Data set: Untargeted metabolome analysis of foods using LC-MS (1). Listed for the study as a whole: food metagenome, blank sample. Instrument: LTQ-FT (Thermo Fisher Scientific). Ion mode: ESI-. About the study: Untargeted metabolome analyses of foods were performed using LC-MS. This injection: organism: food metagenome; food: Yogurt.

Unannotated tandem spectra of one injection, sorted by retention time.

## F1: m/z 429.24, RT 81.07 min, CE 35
(411.336,100)
(401.999,48)
(341.360,40)
(385.167,27)
(325.322,22)
(385.959,17)
(392.328,16)
(393.396,15)
(368.198,14)
(323.183,14)
(301.352,13)
(345.062,12)
(397.328,9)
(409.450,9)

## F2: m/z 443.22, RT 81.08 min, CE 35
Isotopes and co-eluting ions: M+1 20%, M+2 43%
(425.210,100)
(353.386,81)
(387.391,64)
(399.438,38)
(407.194,31)
(426.175,24)
(381.313,22)
(406.178,21)
(421.169,20)
(427.336,20)
(409.304,20)
(299.313,18)
(389.289,18)
(339.133,18)

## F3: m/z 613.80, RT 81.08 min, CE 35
(529.256,100)
(537.178,98)
(578.904,95)
(459.297,86)
(445.335,76)
(375.310,63)
(477.500,61)
(587.977,60)
(479.285,59)
(508.080,57)
(610.009,51)
(551.293,49)
(195.163,46)
(569.442,43)

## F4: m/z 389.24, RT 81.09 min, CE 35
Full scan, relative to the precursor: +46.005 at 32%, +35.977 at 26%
(371.302,100)
(205.112,29)
(173.144,14)
(370.204,13)
(187.010,13)
(202.914,10)
(343.361,10)
(171.098,9)
(373.352,9)
(275.135,8)
(297.306,6)
(201.137,6)
(199.146,6)
(159.067,5)

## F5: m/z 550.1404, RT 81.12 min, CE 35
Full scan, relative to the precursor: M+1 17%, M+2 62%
(219.835,100)
(454.303,84)
(514.390,41)
(513.703,19)
(531.102,15)
(481.727,14)
(479.178,10)
(533.589,10)
(505.171,10)
(493.230,9)
(160.909,8)
(293.999,8)
(476.213,7)
(202.898,6)

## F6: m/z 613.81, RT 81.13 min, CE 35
(348.022,100)
(596.011,65)
(500.553,53)
(604.968,52)
(525.204,49)
(567.197,47)
(553.739,40)
(598.939,37)
(600.213,36)
(578.188,36)
(253.971,33)
(555.099,28)
(410.258,23)
(395.302,22)

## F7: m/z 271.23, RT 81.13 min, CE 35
(253.134,100)
(227.022,60)
(225.233,50)
(255.140,23)
(211.157,23)
(154.877,10)
(128.904,9)
(234.900,8)
(193.249,7)
(127.053,7)
(125.059,7)
(181.137,7)
(229.165,6)
(243.854,6)

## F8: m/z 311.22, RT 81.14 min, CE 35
(183.024,100)
(293.263,81)
(184.097,15)
(267.221,15)
(197.081,10)
(198.086,9)
(225.112,5)
(212.148,5)
(211.246,4)

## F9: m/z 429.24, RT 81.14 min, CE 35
(339.315,100)
(341.373,77)
(411.088,64)
(392.323,33)
(384.811,32)
(413.685,32)
(383.072,26)
(271.048,26)
(395.434,24)
(255.204,21)
(343.339,17)
(411.935,17)
(368.089,16)
(360.802,15)

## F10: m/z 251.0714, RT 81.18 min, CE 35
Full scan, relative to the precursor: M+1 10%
(233.125,100)
(214.790,48)
(207.184,45)
(195.141,38)
(209.078,34)
(223.187,25)
(204.926,17)
(231.210,11)
(206.165,9)
(96.970,9)
(151.102,8)
(221.148,7)
(169.131,6)
(180.888,5)

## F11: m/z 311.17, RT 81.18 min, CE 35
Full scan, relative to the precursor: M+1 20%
(183.012,100)
(293.169,94)
(184.004,28)
(267.333,26)
(249.185,21)
(197.197,15)
(239.138,5)
(169.958,4)
(253.123,4)
(225.025,4)

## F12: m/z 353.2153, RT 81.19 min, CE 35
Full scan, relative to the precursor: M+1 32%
(335.338,100)
(337.221,19)
(259.269,15)
(309.310,5)
(181.206,4)

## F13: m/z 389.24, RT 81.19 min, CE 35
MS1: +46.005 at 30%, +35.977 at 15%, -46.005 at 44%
(371.392,100)
(353.280,22)
(171.079,19)
(205.183,15)
(373.416,14)
(169.994,12)
(372.374,10)
(343.276,9)
(329.323,6)
(245.162,5)
(346.710,5)
(204.030,5)
(190.943,5)
(187.205,4)

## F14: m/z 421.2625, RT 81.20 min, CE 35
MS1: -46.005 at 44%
(403.263,100)
(357.277,61)
(325.219,50)
(377.430,45)
(374.969,31)
(385.376,26)
(392.471,26)
(386.290,25)
(378.398,22)
(401.329,18)
(384.266,17)
(153.133,16)
(360.946,16)
(301.340,14)

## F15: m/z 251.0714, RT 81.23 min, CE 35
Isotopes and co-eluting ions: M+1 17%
(214.902,100)
(223.080,80)
(207.142,79)
(209.145,72)
(207.910,48)
(235.194,39)
(195.166,33)
(236.194,27)
(222.147,20)
(233.220,20)
(115.020,17)
(157.075,14)
(109.900,10)
(197.006,10)

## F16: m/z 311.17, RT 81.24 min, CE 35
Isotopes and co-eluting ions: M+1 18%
(182.947,100)
(293.236,91)
(267.297,26)
(184.017,23)
(249.258,18)
(197.122,15)
(239.122,9)
(167.207,5)

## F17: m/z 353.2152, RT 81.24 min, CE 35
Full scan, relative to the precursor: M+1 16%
(335.235,100)
(337.264,23)
(259.283,23)
(317.226,11)
(336.188,6)
(309.245,5)

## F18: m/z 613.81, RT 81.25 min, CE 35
(578.339,100)
(401.130,83)
(351.996,69)
(526.198,65)
(538.535,52)
(430.372,50)
(282.166,44)
(576.996,34)
(371.093,32)
(539.333,29)
(236.181,26)
(573.115,26)
(583.273,25)
(417.949,23)

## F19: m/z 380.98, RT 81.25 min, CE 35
(363.203,100)
(313.119,72)
(362.149,58)
(230.928,22)
(119.058,21)
(297.268,18)
(345.096,16)
(337.363,14)
(353.194,13)
(333.063,12)
(323.150,11)
(338.280,11)
(307.371,10)
(359.946,9)

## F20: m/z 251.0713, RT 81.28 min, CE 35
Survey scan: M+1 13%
(209.148,100)
(233.205,72)
(214.898,69)
(223.210,35)
(207.160,26)
(235.122,18)
(160.837,16)
(137.094,13)
(168.900,13)
(150.930,12)
(206.145,10)
(111.017,9)
(195.172,9)
(152.167,8)

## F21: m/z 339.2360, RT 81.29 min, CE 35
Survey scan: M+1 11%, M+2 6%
(321.284,100)
(182.941,27)
(323.391,9)
(184.106,6)
(295.197,6)

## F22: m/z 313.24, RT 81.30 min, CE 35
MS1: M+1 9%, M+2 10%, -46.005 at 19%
(295.165,100)
(267.253,95)
(269.235,44)
(297.225,21)
(253.085,12)
(185.096,10)
(277.258,8)
(197.156,8)
(213.789,6)
(207.063,5)
(184.080,5)

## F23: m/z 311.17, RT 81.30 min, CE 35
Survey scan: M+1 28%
(183.067,100)
(293.227,97)
(267.288,31)
(249.277,26)
(184.088,23)
(283.293,7)
(197.100,7)
(198.139,6)
(126.953,5)
(169.921,4)
(265.225,4)
(213.043,4)

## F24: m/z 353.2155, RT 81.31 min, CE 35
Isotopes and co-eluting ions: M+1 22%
(335.258,100)
(337.382,20)
(307.004,7)
(336.152,4)

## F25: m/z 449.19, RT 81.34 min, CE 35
(221.195,100)
(152.914,11)
(177.231,5)
(227.028,5)

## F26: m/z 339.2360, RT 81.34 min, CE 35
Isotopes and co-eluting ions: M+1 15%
(321.338,100)
(183.017,27)
(323.375,17)
(294.977,9)
(197.045,4)

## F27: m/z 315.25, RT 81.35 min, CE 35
(297.324,100)
(295.252,17)
(279.192,12)
(298.227,11)
(171.181,10)
(271.088,8)
(249.147,7)
(299.155,5)
(269.135,4)

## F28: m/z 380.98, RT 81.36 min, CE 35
(363.233,100)
(335.295,25)
(251.217,18)
(198.827,18)
(313.250,17)
(343.118,16)
(345.412,13)
(337.418,12)
(309.337,12)
(169.105,10)
(323.282,10)
(339.169,9)
(361.421,9)
(301.245,9)

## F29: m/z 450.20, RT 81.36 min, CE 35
(221.150,100)
(222.184,25)
(152.980,20)
(227.075,10)
(432.366,8)
(414.204,6)

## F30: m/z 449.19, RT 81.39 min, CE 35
(221.104,100)
(153.000,10)
(431.303,8)

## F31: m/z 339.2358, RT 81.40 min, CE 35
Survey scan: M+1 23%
(321.258,100)
(323.351,21)
(183.028,20)
(295.264,7)

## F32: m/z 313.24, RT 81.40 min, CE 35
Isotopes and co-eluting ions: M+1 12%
(295.302,100)
(269.186,45)
(297.246,18)
(184.935,8)
(183.123,8)
(199.141,7)
(277.336,6)
(269.982,4)

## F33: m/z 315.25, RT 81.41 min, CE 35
(297.356,100)
(171.090,8)
(296.722,7)
(257.181,5)
(269.013,5)
(243.062,5)

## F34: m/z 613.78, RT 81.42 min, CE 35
(595.461,100)
(546.501,50)
(517.363,41)
(431.152,39)
(198.836,31)
(505.123,30)
(515.247,29)
(567.863,23)
(535.706,20)
(576.373,16)
(387.389,16)
(507.659,16)
(210.105,15)
(335.072,13)

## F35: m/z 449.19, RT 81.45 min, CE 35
(221.207,100)
(152.970,13)
(226.997,8)
(431.205,4)

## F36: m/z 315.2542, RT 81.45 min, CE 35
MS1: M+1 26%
(297.253,100)
(279.204,14)
(270.936,5)

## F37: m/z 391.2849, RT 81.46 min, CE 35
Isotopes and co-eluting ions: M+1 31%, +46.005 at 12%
(347.290,100)
(329.361,72)
(355.300,59)
(327.296,47)
(373.184,22)
(349.140,13)
(364.896,11)
(306.878,8)
(288.947,8)
(303.995,7)
(353.178,6)
(244.012,5)
(214.837,5)
(348.123,4)

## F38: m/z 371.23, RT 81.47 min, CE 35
(353.187,100)
(335.165,6)
(269.267,5)
(355.360,4)

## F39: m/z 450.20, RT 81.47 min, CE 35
(221.127,100)
(222.138,20)
(152.892,13)
(226.863,8)
(414.174,6)
(432.291,4)

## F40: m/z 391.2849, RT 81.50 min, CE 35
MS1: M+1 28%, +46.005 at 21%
(345.394,100)
(355.372,29)
(373.233,11)

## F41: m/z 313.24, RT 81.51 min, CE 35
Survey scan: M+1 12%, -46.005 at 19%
(295.183,100)
(269.303,46)
(251.306,22)
(185.113,18)
(253.241,16)
(249.265,11)
(296.235,10)
(298.274,8)
(229.228,6)
(219.153,5)
(255.133,4)

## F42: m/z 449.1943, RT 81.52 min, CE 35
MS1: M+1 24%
(221.192,100)
(222.238,30)
(153.001,12)

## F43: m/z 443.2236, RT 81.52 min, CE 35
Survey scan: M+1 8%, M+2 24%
(425.440,100)
(353.349,96)
(253.183,81)
(337.204,70)
(407.226,69)
(405.373,63)
(237.129,47)
(128.868,45)
(408.195,43)
(400.199,40)
(401.216,28)
(350.236,26)
(339.240,25)
(183.184,25)

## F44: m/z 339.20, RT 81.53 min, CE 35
(321.249,100)
(183.016,24)
(323.290,12)
(295.137,4)

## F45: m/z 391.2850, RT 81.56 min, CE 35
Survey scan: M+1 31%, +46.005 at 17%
(345.427,100)
(347.329,43)
(329.346,37)
(327.389,21)
(373.441,17)

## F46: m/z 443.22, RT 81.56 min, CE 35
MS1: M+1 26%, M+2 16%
(425.285,100)
(399.214,49)
(387.375,48)
(424.500,46)
(353.057,46)
(335.298,35)
(407.271,32)
(397.324,30)
(406.426,28)
(375.021,25)
(253.306,23)
(315.315,22)
(213.044,21)
(288.197,21)

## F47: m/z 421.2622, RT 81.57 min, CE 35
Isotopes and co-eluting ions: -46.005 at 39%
(196.099,100)
(361.359,78)
(404.135,17)
(405.270,15)
(358.362,11)
(386.270,10)
(406.106,10)
(399.941,4)

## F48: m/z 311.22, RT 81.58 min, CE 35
(182.984,100)
(293.220,91)
(267.167,28)
(184.061,21)
(311.223,15)
(170.110,9)
(197.100,9)
(247.184,6)
(294.744,5)
(265.307,4)

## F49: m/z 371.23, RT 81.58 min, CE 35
(353.344,100)
(327.198,11)
(335.077,6)
(257.044,4)
(287.168,4)

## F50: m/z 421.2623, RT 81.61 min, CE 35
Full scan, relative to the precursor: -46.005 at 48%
(196.079,100)
(361.255,71)
(404.320,23)
(385.858,12)
(384.359,8)
(342.370,6)
(270.830,5)
(378.967,5)
(348.875,5)
(377.106,5)
(292.255,4)
(401.325,4)

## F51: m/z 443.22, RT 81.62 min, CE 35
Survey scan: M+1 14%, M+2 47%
(425.482,100)
(387.301,97)
(407.237,78)
(416.408,54)
(403.450,51)
(396.842,50)
(380.974,48)
(355.265,42)
(345.024,42)
(253.274,40)
(327.255,38)
(395.787,36)
(353.125,33)
(399.308,32)

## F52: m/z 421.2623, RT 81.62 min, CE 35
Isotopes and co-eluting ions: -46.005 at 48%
(357.280,100)
(403.395,49)
(341.368,41)
(375.146,38)
(385.172,30)
(325.297,26)
(405.302,24)
(323.337,22)
(311.051,18)
(377.429,16)
(339.160,15)
(386.120,15)
(162.838,12)
(196.094,12)

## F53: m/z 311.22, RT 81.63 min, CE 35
(293.255,100)
(182.946,82)
(267.291,21)
(249.117,20)
(197.054,13)
(183.971,10)
(225.146,7)
(247.138,7)
(239.186,6)
(198.125,5)
(212.131,5)
(170.083,5)

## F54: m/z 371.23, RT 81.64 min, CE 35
(353.318,100)
(327.041,9)
(335.227,7)
(339.414,7)
(342.980,4)

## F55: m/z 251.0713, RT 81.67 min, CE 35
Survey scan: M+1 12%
(233.211,100)
(209.161,99)
(223.049,80)
(214.880,72)
(235.014,34)
(173.042,19)
(181.196,18)
(221.028,18)
(231.168,18)
(189.197,17)
(155.063,16)
(167.905,14)
(182.989,13)
(163.092,12)

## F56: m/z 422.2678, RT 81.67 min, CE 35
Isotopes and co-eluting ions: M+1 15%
(195.934,100)
(361.299,97)
(358.318,12)
(404.403,12)
(344.359,11)
(363.372,9)
(386.093,9)
(326.262,9)
(139.903,9)
(292.986,6)
(343.358,6)
(346.410,5)
(354.169,5)

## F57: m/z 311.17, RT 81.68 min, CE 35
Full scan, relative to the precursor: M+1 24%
(293.313,100)
(182.951,89)
(267.253,42)
(184.019,25)
(239.280,21)
(197.080,16)
(249.293,15)
(247.212,8)
(225.111,6)

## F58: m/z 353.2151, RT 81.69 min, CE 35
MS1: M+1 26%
(335.251,100)
(337.200,21)
(259.170,13)
(317.211,7)
(309.253,6)
(181.189,5)
(265.161,5)

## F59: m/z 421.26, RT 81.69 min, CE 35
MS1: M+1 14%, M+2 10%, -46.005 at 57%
(403.208,100)
(357.410,51)
(339.262,44)
(195.953,27)
(375.294,23)
(323.174,17)
(406.205,15)
(325.381,14)
(363.176,13)
(334.042,12)
(165.041,12)
(135.094,12)
(194.840,11)
(215.204,11)

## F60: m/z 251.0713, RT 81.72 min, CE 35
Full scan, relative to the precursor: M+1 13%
(233.206,100)
(209.179,97)
(214.925,63)
(222.923,53)
(207.139,49)
(194.172,22)
(160.855,17)
(207.980,11)
(152.803,11)
(221.098,10)
(178.973,10)
(235.077,9)
(205.092,7)
(136.860,7)

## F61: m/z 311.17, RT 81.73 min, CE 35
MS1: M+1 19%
(182.967,100)
(293.304,92)
(184.053,30)
(267.275,23)
(249.230,12)
(196.999,11)
(251.084,8)
(239.266,7)
(227.225,7)
(283.278,7)
(247.156,5)
(240.186,4)

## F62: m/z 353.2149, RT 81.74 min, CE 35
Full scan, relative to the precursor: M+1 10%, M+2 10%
(335.233,100)
(337.248,24)
(259.305,18)

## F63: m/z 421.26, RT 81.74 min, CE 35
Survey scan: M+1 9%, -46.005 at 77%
(403.223,100)
(361.351,22)
(375.113,20)
(404.203,19)
(196.069,15)
(363.140,11)
(384.964,9)
(386.203,9)
(348.299,7)
(175.058,5)
(134.984,4)
(349.242,4)
(233.113,4)

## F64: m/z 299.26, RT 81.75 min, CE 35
(281.214,100)
(283.086,46)
(253.203,37)
(263.952,20)
(241.144,16)
(237.250,15)
(239.234,11)
(282.280,10)
(251.265,7)
(185.097,7)
(261.925,7)
(230.973,6)
(208.186,5)
(262.934,5)

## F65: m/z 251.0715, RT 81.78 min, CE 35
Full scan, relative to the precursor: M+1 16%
(215.018,100)
(233.131,85)
(223.050,80)
(194.982,43)
(207.061,41)
(192.964,34)
(160.836,20)
(236.142,13)
(167.191,13)
(210.022,12)
(188.822,11)
(139.095,10)
(165.100,10)
(197.232,9)

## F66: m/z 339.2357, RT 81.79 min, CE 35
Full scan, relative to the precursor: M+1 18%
(321.280,100)
(183.011,26)
(323.285,14)

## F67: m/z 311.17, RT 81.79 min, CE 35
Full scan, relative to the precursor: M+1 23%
(293.366,100)
(183.053,95)
(267.152,25)
(183.994,15)
(249.258,15)
(197.072,12)
(247.213,12)
(264.909,6)
(295.113,6)
(253.235,6)
(292.740,6)
(212.132,5)
(239.183,5)
(170.092,5)

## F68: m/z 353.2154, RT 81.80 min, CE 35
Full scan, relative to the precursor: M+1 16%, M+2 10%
(335.340,100)
(337.359,32)
(309.281,7)
(317.112,5)
(295.308,5)
(261.239,4)

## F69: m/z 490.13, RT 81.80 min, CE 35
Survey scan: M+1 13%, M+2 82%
(454.321,100)
(445.763,7)
(418.666,7)

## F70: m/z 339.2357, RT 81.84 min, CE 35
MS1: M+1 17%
(321.271,100)
(183.031,26)
(323.323,21)
(295.248,11)

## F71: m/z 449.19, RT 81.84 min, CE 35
(221.156,100)
(152.993,15)
(226.974,13)
(431.488,11)
(413.387,5)
(390.677,5)

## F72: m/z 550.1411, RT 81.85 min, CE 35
(454.208,100)
(219.863,72)
(514.107,64)
(201.865,24)
(463.415,13)
(506.192,10)
(512.245,9)
(535.166,9)
(450.021,8)
(155.050,8)
(375.061,8)
(474.082,6)
(505.542,6)
(285.187,6)

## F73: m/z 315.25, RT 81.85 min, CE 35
(297.270,100)
(279.323,10)
(270.973,8)
(295.267,6)
(269.020,5)
(255.304,5)
(299.194,5)
(267.227,4)
(298.034,4)

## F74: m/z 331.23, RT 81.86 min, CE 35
(313.355,100)

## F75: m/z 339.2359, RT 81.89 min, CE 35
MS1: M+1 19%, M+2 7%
(321.260,100)
(183.071,32)
(323.241,14)
(295.251,9)

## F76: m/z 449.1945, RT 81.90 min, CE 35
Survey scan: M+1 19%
(221.216,100)
(431.212,36)
(226.908,14)
(152.991,7)
(402.979,6)
(411.093,6)
(413.396,6)
(321.304,4)
(412.187,4)

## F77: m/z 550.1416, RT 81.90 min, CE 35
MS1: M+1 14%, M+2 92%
(454.251,100)
(219.879,88)
(514.236,44)
(201.920,15)
(532.137,7)
(535.409,5)
(506.855,5)
(236.001,5)
(433.258,5)
(432.068,4)
(515.129,4)
(505.385,4)

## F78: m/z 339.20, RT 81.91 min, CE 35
(321.367,100)
(323.375,23)
(182.973,22)
(295.358,6)
(303.224,5)

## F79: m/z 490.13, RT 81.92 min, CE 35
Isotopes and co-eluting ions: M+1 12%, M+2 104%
(454.219,100)
(444.285,4)
(445.532,4)

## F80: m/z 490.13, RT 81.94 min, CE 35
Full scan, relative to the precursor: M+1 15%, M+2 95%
(454.205,100)
(472.559,5)
(471.731,5)

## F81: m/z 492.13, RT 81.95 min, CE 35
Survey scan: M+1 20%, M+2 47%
(456.324,100)
(454.147,51)
(455.541,28)
(474.189,17)
(434.283,6)
(490.082,5)
(378.401,4)
(202.931,4)

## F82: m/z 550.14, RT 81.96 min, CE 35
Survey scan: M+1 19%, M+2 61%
(454.183,100)
(514.153,55)
(219.854,51)
(531.687,15)
(201.854,11)
(535.460,10)
(469.677,9)
(506.473,9)
(280.094,7)
(513.393,6)
(435.222,6)
(529.761,6)
(463.387,6)
(375.267,5)

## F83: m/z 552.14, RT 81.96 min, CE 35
(456.270,100)
(221.941,61)
(533.491,57)
(534.312,38)
(516.215,26)
(529.302,24)
(454.264,24)
(506.852,23)
(515.209,18)
(219.883,16)
(455.204,12)
(514.189,12)
(523.836,11)
(537.323,10)

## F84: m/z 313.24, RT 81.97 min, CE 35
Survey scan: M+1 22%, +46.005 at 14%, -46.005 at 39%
(295.260,100)
(269.202,49)
(267.321,21)
(277.190,16)
(296.969,12)
(226.895,9)
(253.196,8)
(241.281,8)
(199.148,7)
(285.271,7)
(184.971,7)
(293.298,6)
(183.155,6)
(296.109,6)

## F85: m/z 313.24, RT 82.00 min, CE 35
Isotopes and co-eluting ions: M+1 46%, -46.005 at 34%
(295.354,100)
(185.159,29)
(183.039,21)
(267.180,18)
(199.116,12)
(253.274,10)
(268.768,8)
(297.286,5)
(257.309,5)
(199.763,5)
(197.218,4)
(276.839,4)

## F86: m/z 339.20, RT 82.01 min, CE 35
(321.282,100)
(183.024,23)
(323.282,11)

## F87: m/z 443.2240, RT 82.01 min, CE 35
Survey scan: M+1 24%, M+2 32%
(425.218,100)
(397.294,72)
(353.305,52)
(389.157,30)
(387.308,28)
(405.978,16)
(399.383,14)
(385.145,13)
(408.186,13)
(368.870,12)
(297.280,10)
(272.788,10)
(400.091,10)
(385.748,9)

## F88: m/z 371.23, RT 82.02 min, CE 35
(353.282,100)
(327.396,11)
(335.124,9)
(311.127,6)
(309.266,5)
(355.300,4)
(339.415,4)
(313.103,4)

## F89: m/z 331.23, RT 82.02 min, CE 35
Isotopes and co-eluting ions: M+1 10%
(313.304,100)

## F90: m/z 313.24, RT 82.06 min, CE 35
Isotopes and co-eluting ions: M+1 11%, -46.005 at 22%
(295.281,100)
(269.331,51)
(253.227,21)
(297.030,20)
(197.170,17)
(184.984,7)
(268.027,6)
(169.095,6)
(199.179,5)
(249.297,4)

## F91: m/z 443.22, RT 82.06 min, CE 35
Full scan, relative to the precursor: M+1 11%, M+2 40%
(425.368,100)
(387.416,93)
(353.295,92)
(385.152,49)
(369.995,47)
(355.207,42)
(399.424,37)
(182.988,37)
(398.281,33)
(359.041,33)
(348.305,32)
(328.354,31)
(397.276,28)
(199.051,25)
